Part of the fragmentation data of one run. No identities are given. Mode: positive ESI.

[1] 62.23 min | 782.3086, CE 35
274.216 / 96
277.221 / 95
377.252 / 301
488.246 / 265
506.244 / 255
525.292 / 272
578.264 / 80
653.482 / 999
707.458 / 86
764.521 / 252

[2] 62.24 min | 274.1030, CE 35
99.024 / 32
144.016 / 99
145.052 / 216
155.980 / 57
169.943 / 67
175.036 / 71
176.013 / 55
199.141 / 999
204.158 / 166
256.140 / 61

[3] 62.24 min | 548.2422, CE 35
404.296 / 999
405.411 / 577
445.348 / 770
446.324 / 492
473.431 / 579
474.362 / 496
491.383 / 473
502.382 / 725
530.419 / 570
531.386 / 498

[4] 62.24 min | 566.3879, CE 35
179.065 / 84
273.158 / 93
274.108 / 59
275.246 / 102
316.235 / 98
401.285 / 219
404.268 / 200
419.293 / 287
473.275 / 140
548.304 / 999

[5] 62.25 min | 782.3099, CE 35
274.107 / 100
277.292 / 62
377.248 / 310
488.252 / 219
506.217 / 225
525.426 / 231
578.383 / 63
635.311 / 66
653.354 / 999
764.392 / 255

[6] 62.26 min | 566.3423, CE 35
179.088 / 59
273.137 / 105
274.146 / 64
275.256 / 94
316.303 / 110
401.263 / 257
404.325 / 190
419.274 / 268
473.300 / 160
548.304 / 999

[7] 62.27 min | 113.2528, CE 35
59.034 / 46
70.909 / 126
84.934 / 999
94.936 / 237

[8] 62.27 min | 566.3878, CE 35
179.114 / 80
273.159 / 85
274.121 / 67
275.189 / 125
316.217 / 100
401.219 / 258
404.335 / 203
419.270 / 310
473.274 / 175
548.338 / 999

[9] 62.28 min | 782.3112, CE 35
377.173 / 416
488.260 / 233
506.248 / 280
507.299 / 139
525.385 / 213
526.383 / 201
653.408 / 652
654.341 / 999
764.390 / 165
765.461 / 231

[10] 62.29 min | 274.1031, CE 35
134.016 / 79
135.081 / 159
141.910 / 86
145.041 / 440
160.109 / 138
174.943 / 107
199.071 / 999
228.175 / 194
245.092 / 86
255.042 / 99

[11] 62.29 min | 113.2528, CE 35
70.975 / 92
84.990 / 999
86.954 / 39
95.015 / 160

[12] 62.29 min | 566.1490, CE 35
179.068 / 89
273.159 / 117
274.201 / 66
275.176 / 103
316.245 / 110
401.243 / 240
404.329 / 215
419.238 / 278
473.363 / 163
548.294 / 999

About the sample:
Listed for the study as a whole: Petroselinum crispum, blank sample
Acquired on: LTQ-FT (Thermo Fisher Scientific)
Run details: treatment: cultivation shelf grown; tissue: root; cultivar: Paramount
Study: LC-MS analysis of parsley
